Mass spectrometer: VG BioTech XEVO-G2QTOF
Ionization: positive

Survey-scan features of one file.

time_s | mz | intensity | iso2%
427 | 267.197 | 1.5e2 | -
427 | 483.208 | 1.4e2 | -
427 | 140.996 | 1.2e2 | -
427 | 163.040 | 2.7e2 | -
427 | 537.267 | 1.1e2 | -
427 | 121.065 | 1.7e2 | -
427 | 153.131 | 1.2e2 | -
427 | 255.157 | 1.2e2 | -
427 | 131.534 | 1.2e2 | -
428 | 185.153 | 2.0e2 | -
428 | 130.051 | 1.4e2 | -
428 | 604.220 | 1.4e2 | -
428 | 171.150 | 1.3e2 | -
428 | 113.017 | 2.1e2 | -
428 | 224.163 | 2.1e2 | -
428 | 149.934 | 1.6e2 | -
428 | 195.990 | 1.4e2 | -
428 | 141.982 | 1.3e2 | -
428 | 148.056 | 1.2e2 | -
428 | 110.019 | 2.9e2 | -
428 | 541.207 | 2.4e2 | -
428 | 542.211 | 1.7e2 | -
428 | 94.046 | 1.2e2 | -
428 | 481.215 | 1.4e2 | -
428 | 182.966 | 1.4e2 | -
428 | 158.005 | 1.1e2 | -
429 | 509.181 | 2.2e2 | -
429 | 689.357 | 1.4e2 | -
429 | 251.199 | 1.5e2 | -
429 | 188.955 | 1.2e2 | -
430 | 530.196 | 4.1e2 | -
430 | 167.141 | 3.0e2 | -
430 | 90.506 | 2.9e2 | -
430 | 405.140 | 1.4e2 | -
430 | 625.150 | 1.4e2 | -
430 | 153.122 | 1.1e2 | -
431 | 112.518 | 1.6e2 | -
431 | 587.187 | 3.6e2 | -
431 | 185.151 | 1.7e2 | -
431 | 149.132 | 1.8e2 | -
431 | 130.966 | 1.6e2 | -
432 | 293.214 | 1.9e2 | -
432 | 527.193 | 1.7e2 | -
432 | 176.093 | 1.3e2 | -
432 | 190.956 | 1.3e2 | -
432 | 147.931 | 1.3e2 | -
432 | 169.977 | 2.0e2 | -
432 | 530.178 | 1.7e2 | -
432 | 91.502 | 1.4e2 | -
432 | 148.060 | 1.2e2 | -
432 | 140.994 | 1.2e2 | -
433 | 527.184 | 2.2e2 | -
433 | 185.155 | 2.0e2 | -
433 | 158.002 | 2.0e2 | -
433 | 224.166 | 1.9e2 | -
433 | 90.507 | 2.7e2 | -
433 | 467.234 | 2.5e2 | -
433 | 102.031 | 1.4e2 | -
433 | 529.209 | 1.3e2 | -
433 | 111.523 | 2.5e2 | -
433 | 186.981 | 1.8e2 | -
433 | 527.201 | 1.4e2 | -
434 | 199.167 | 2.6e2 | -
434 | 449.234 | 1.3e2 | -
434 | 128.950 | 1.6e2 | -
434 | 156.988 | 1.6e2 | -
434 | 467.249 | 4.7e2 | -
434 | 223.987 | 2.2e2 | -
434 | 523.209 | 1.7e2 | -
434 | 171.992 | 1.3e2 | -
434 | 102.034 | 1.7e2 | -
435 | 147.931 | 2.4e2 | -
435 | 167.145 | 1.6e2 | -
435 | 293.213 | 2.4e2 | -
435 | 648.209 | 2.0e2 | -
435 | 182.966 | 1.2e2 | -
435 | 138.052 | 1.1e2 | -
435 | 343.296 | 1.1e2 | -
435 | 587.194 | 2.3e2 | -
435 | 153.124 | 1.5e2 | -
436 | 186.956 | 2.2e2 | -
436 | 185.152 | 2.0e2 | -
436 | 171.140 | 1.6e2 | -
436 | 195.993 | 1.7e2 | -
436 | 110.019 | 2.7e2 | -
436 | 153.128 | 1.8e2 | -
436 | 343.292 | 1.4e2 | -
436 | 186.980 | 1.9e2 | -
436 | 156.995 | 1.5e2 | -
437 | 112.519 | 2.5e2 | -
437 | 184.167 | 1.3e2 | -
437 | 158.985 | 1.1e2 | -
437 | 163.039 | 2.8e2 | -
437 | 293.209 | 2.4e2 | -
437 | 181.156 | 1.2e2 | -
437 | 251.205 | 1.6e2 | -
437 | 163.144 | 1.2e2 | -
437 | 142.120 | 1.2e2 | -
437 | 140.995 | 1.1e2 | -
437 | 204.138 | 2.7e2 | -
437 | 537.268 | 1.6e2 | -
437 | 148.056 | 1.2e2 | -
437 | 251.200 | 1.1e2 | -
437 | 199.163 | 1.1e2 | -
438 | 509.176 | 1.6e2 | -
438 | 481.226 | 3.1e2 | -
438 | 90.507 | 2.5e2 | -
438 | 544.293 | 3.3e2 | -
438 | 537.182 | 2.7e2 | -
438 | 537.254 | 1.6e2 | -
438 | 228.267 | 2.0e2 | -
438 | 115.963 | 1.1e2 | -
439 | 163.042 | 2.0e2 | -
439 | 169.977 | 2.0e2 | -
439 | 139.984 | 1.8e2 | -
439 | 358.303 | 1.2e2 | -
439 | 537.190 | 3.7e2 | -
439 | 516.261 | 3.6e2 | -
439 | 110.021 | 2.4e2 | -
439 | 149.930 | 1.7e2 | -
439 | 253.216 | 1.6e2 | -
439 | 121.067 | 1.4e2 | -
439 | 443.322 | 1.8e2 | -
439 | 691.385 | 1.4e2 | -
439 | 538.204 | 1.2e2 | -
439 | 587.205 | 1.2e2 | -
441 | 156.989 | 2.1e2 | -
441 | 130.050 | 2.0e2 | -
441 | 163.038 | 2.0e2 | -
441 | 130.967 | 1.8e2 | -
441 | 544.284 | 2.8e2 | -
441 | 113.017 | 2.3e2 | -
441 | 224.163 | 2.0e2 | -
441 | 184.985 | 4.1e2 | -
441 | 544.302 | 1.5e2 | -
442 | 91.503 | 1.7e2 | -
442 | 230.242 | 1.6e2 | -
442 | 447.215 | 1.5e2 | -
442 | 295.228 | 1.7e2 | -
442 | 635.315 | 1.7e2 | -
442 | 158.001 | 1.7e2 | -
442 | 154.989 | 1.7e2 | -
442 | 186.956 | 1.6e2 | -
442 | 634.304 | 3.9e2 | -
442 | 509.186 | 2.0e2 | -
442 | 142.125 | 1.8e2 | -
442 | 153.131 | 1.4e2 | -
442 | 182.959 | 1.2e2 | -
443 | 199.167 | 1.6e2 | -
443 | 141.983 | 1.5e2 | -
443 | 293.215 | 1.4e2 | -
443 | 195.992 | 1.1e2 | -
443 | 251.196 | 2.6e2 | -
443 | 309.212 | 1.4e2 | -
443 | 648.216 | 1.2e2 | -
443 | 171.154 | 1.2e2 | -
443 | 275.200 | 1.2e2 | -
443 | 163.036 | 1.3e2 | -
443 | 112.521 | 1.2e2 | -
444 | 110.020 | 2.4e2 | -
444 | 634.295 | 1.5e2 | -
444 | 507.216 | 1.3e2 | -
444 | 109.102 | 1.2e2 | -
444 | 250.132 | 1.9e2 | -
444 | 160.095 | 1.2e2 | -
444 | 190.960 | 1.1e2 | -
444 | 147.930 | 1.5e2 | -
445 | 171.150 | 1.7e2 | -
445 | 466.219 | 1.4e2 | -
445 | 253.217 | 1.3e2 | -
446 | 465.229 | 4.7e2 | -
446 | 531.199 | 2.0e2 | -
446 | 224.161 | 1.7e2 | -
446 | 190.956 | 1.6e2 | -
446 | 261.049 | 1.5e2 | -
446 | 527.196 | 1.4e2 | -
446 | 178.989 | 1.1e2 | -
446 | 539.269 | 1.2e2 | -
446 | 102.035 | 1.1e2 | -
446 | 245.079 | 2.2e2 | -
447 | 148.057 | 1.3e2 | -
447 | 466.227 | 1.1e2 | -
447 | 186.953 | 1.1e2 | -
447 | 141.983 | 1.5e2 | -
448 | 484.283 | 2.7e2 | -
448 | 537.262 | 2.5e2 | -
448 | 513.296 | 1.2e2 | -
448 | 484.270 | 5.2e2 | -
448 | 519.243 | 5.0e2 | -
448 | 971.439 | 1.5e2 | -
450 | 165.130 | 2.0e2 | -
451 | 421.272 | 2.3e2 | -
451 | 538.262 | 1.9e2 | -
451 | 171.142 | 1.9e2 | -
451 | 199.169 | 1.1e2 | -
451 | 509.192 | 1.6e2 | -
451 | 169.977 | 2.0e2 | -
451 | 527.185 | 1.5e2 | -
451 | 171.134 | 1.1e2 | -
452 | 251.137 | 3.6e2 | -
452 | 163.040 | 2.5e2 | -
452 | 225.181 | 1.3e2 | -
452 | 91.502 | 1.2e2 | -
452 | 295.223 | 2.7e2 | -
452 | 519.231 | 1.6e2 | -
452 | 185.154 | 1.5e2 | -
452 | 505.216 | 1.5e2 | -
452 | 156.994 | 1.3e2 | -
452 | 165.126 | 2.3e2 | -
453 | 130.049 | 2.2e2 | -
453 | 139.984 | 1.9e2 | -
453 | 182.963 | 1.5e2 | -
453 | 224.166 | 1.8e2 | -
453 | 90.506 | 3.2e2 | -
453 | 160.098 | 1.7e2 | -
453 | 213.187 | 1.6e2 | -
453 | 148.060 | 1.3e2 | -
454 | 112.518 | 2.5e2 | -
454 | 130.965 | 2.0e2 | -
454 | 131.535 | 1.9e2 | -
454 | 199.172 | 1.4e2 | -
454 | 269.209 | 1.4e2 | -
454 | 507.201 | 3.1e2 | -
454 | 131.531 | 1.3e2 | -
454 | 128.946 | 1.2e2 | -
454 | 251.137 | 5.2e2 | -
454 | 195.996 | 1.8e2 | -
454 | 176.094 | 1.5e2 | -
454 | 160.094 | 1.3e2 | -
454 | 110.020 | 3.1e2 | -
454 | 224.162 | 2.7e2 | -
455 | 527.199 | 1.8e2 | -
455 | 139.987 | 3.1e2 | -
455 | 203.180 | 2.5e2 | -
455 | 121.065 | 2.2e2 | -
455 | 102.032 | 1.8e2 | -
455 | 509.187 | 1.6e2 | -
455 | 252.139 | 1.3e2 | -
455 | 161.131 | 1.3e2 | -
455 | 188.956 | 1.2e2 | -
455 | 115.962 | 1.1e2 | -
455 | 186.958 | 2.1e2 | -
455 | 141.981 | 2.1e2 | -
455 | 142.121 | 1.3e2 | -
456 | 153.128 | 2.2e2 | -
456 | 421.204 | 2.0e2 | -
456 | 293.213 | 1.6e2 | -
456 | 186.955 | 1.6e2 | -
456 | 149.929 | 1.4e2 | -
456 | 421.699 | 1.4e2 | -
456 | 156.990 | 1.4e2 | -
456 | 250.127 | 1.2e2 | -
456 | 197.152 | 1.1e2 | -
456 | 128.951 | 1.8e2 | -
456 | 140.993 | 1.2e2 | -
457 | 171.143 | 1.8e2 | -
457 | 188.960 | 1.6e2 | -
457 | 158.000 | 1.5e2 | -
457 | 110.021 | 2.1e2 | -
457 | 142.125 | 1.5e2 | -
457 | 130.964 | 1.2e2 | -
457 | 325.175 | 1.2e2 | -
458 | 90.510 | 1.1e2 | -
458 | 184.984 | 3.8e2 | -
458 | 295.229 | 1.3e2 | -
458 | 203.178 | 1.2e2 | -
458 | 182.959 | 1.6e2 | -
458 | 91.507 | 1.2e2 | -
459 | 163.039 | 3.4e2 | -
459 | 269.204 | 1.8e2 | -
459 | 293.207 | 1.4e2 | -
459 | 160.097 | 1.2e2 | -
459 | 451.245 | 1.3e2 | -
460 | 90.504 | 1.3e2 | -
460 | 543.242 | 1.2e2 | -
461 | 305.076 | 3.4e2 | -
461 | 533.192 | 1.9e2 | -
462 | 556.254 | 4.6e2 | -
462 | 345.599 | 4.4e2 | -
462 | 326.583 | 3.0e2 | -
462 | 1038.430 | 2.7e2 | -
462 | 785.769 | 2.6e2 | -
462 | 509.178 | 2.0e2 | -
462 | 609.161 | 1.2e2 | -
462 | 251.207 | 1.2e2 | -
463 | 1050.343 | 3.8e2 | -
463 | 324.090 | 3.4e2 | -
463 | 475.167 | 2.8e2 | -
463 | 580.185 | 2.4e2 | -
463 | 1074.291 | 2.3e2 | -
464 | 316.102 | 5.4e2 | -
464 | 308.116 | 5.2e2 | -
464 | 308.613 | 3.1e2 | -
464 | 188.956 | 1.8e2 | -
464 | 303.576 | 1.7e2 | -
465 | 223.992 | 1.6e2 | -
465 | 328.626 | 1.3e2 | -
465 | 163.147 | 1.1e2 | -
466 | 467.244 | 3.2e2 | -
466 | 91.502 | 1.9e2 | -
466 | 224.164 | 1.9e2 | -
466 | 509.184 | 1.2e2 | -
467 | 449.232 | 1.2e2 | -
467 | 651.146 | 1.2e2 | -
468 | 176.091 | 1.6e2 | -
468 | 465.225 | 1.3e2 | -
468 | 277.215 | 1.1e2 | -
469 | 181.160 | 1.9e2 | -
469 | 156.988 | 1.5e2 | -
469 | 141.980 | 1.5e2 | -
469 | 158.960 | 4.9e2 | -
469 | 186.958 | 2.2e2 | -
469 | 297.242 | 1.2e2 | -
470 | 251.144 | 3.8e2 | -
470 | 279.230 | 1.4e2 | -
470 | 199.174 | 1.4e2 | -
471 | 111.521 | 3.2e2 | -
471 | 213.184 | 1.9e2 | -
471 | 121.066 | 1.3e2 | -
471 | 318.303 | 3.1e2 | -
471 | 113.017 | 1.9e2 | -
472 | 195.993 | 1.2e2 | -
472 | 355.110 | 1.1e2 | -
472 | 113.014 | 1.1e2 | -
472 | 318.297 | 2.7e2 | -
472 | 295.229 | 1.5e2 | -
472 | 295.224 | 2.0e2 | -
472 | 269.215 | 2.0e2 | -
472 | 281.244 | 2.0e2 | -
472 | 537.249 | 1.2e2 | -
472 | 227.201 | 1.1e2 | -
472 | 130.966 | 1.9e2 | -
472 | 512.211 | 1.8e2 | -
472 | 186.954 | 1.1e2 | -
473 | 110.019 | 2.6e2 | -
473 | 163.036 | 2.0e2 | -
473 | 128.950 | 1.5e2 | -
473 | 112.518 | 1.8e2 | -
473 | 186.978 | 1.8e2 | -
473 | 512.188 | 1.8e2 | -
473 | 158.001 | 1.6e2 | -
473 | 188.959 | 1.4e2 | -
473 | 130.008 | 1.3e2 | -
474 | 184.982 | 3.3e2 | -
474 | 148.061 | 1.3e2 | -
474 | 160.095 | 1.4e2 | -
474 | 181.157 | 1.1e2 | -
474 | 281.242 | 1.7e2 | -
474 | 153.126 | 1.6e2 | -
474 | 186.984 | 1.4e2 | -
474 | 307.164 | 1.2e2 | -
475 | 184.991 | 2.6e2 | -
475 | 90.506 | 4.0e2 | -
475 | 269.212 | 1.3e2 | -
476 | 156.990 | 2.7e2 | -
476 | 182.961 | 1.4e2 | -
476 | 115.966 | 1.3e2 | -
476 | 188.956 | 1.4e2 | -
476 | 160.099 | 1.2e2 | -
476 | 269.204 | 1.1e2 | -
478 | 130.049 | 3.4e2 | -
478 | 149.932 | 1.9e2 | -
478 | 102.034 | 1.9e2 | -
478 | 648.209 | 1.6e2 | -
478 | 157.998 | 1.5e2 | -
478 | 281.247 | 3.3e2 | -
478 | 91.504 | 2.5e2 | -
478 | 153.124 | 1.5e2 | -
478 | 147.931 | 1.4e2 | -
479 | 112.519 | 2.6e2 | -
479 | 142.123 | 1.5e2 | -
479 | 99.078 | 1.4e2 | -
479 | 130.967 | 1.3e2 | -
479 | 265.152 | 1.2e2 | -
479 | 139.987 | 4.7e2 | -
479 | 250.131 | 1.5e2 | -
479 | 293.209 | 1.5e2 | -
479 | 140.991 | 1.2e2 | -
479 | 141.982 | 1.8e2 | -
479 | 269.210 | 1.6e2 | -
480 | 251.200 | 2.1e2 | -
480 | 223.993 | 1.5e2 | -
480 | 154.991 | 1.4e2 | -
480 | 511.204 | 2.7e2 | -
480 | 140.995 | 1.4e2 | -
480 | 297.243 | 1.1e2 | -
480 | 251.134 | 3.6e2 | -
480 | 188.955 | 2.7e2 | -
480 | 121.063 | 1.3e2 | -
481 | 111.523 | 3.0e2 | -
481 | 113.016 | 2.1e2 | -
481 | 381.080 | 1.1e2 | -
481 | 199.167 | 1.1e2 | -
481 | 186.956 | 1.4e2 | -
481 | 293.210 | 1.2e2 | -
481 | 167.997 | 1.1e2 | -
481 | 251.145 | 1.8e2 | -
481 | 167.141 | 1.7e2 | -
481 | 128.952 | 1.1e2 | -
481 | 511.193 | 2.3e2 | -
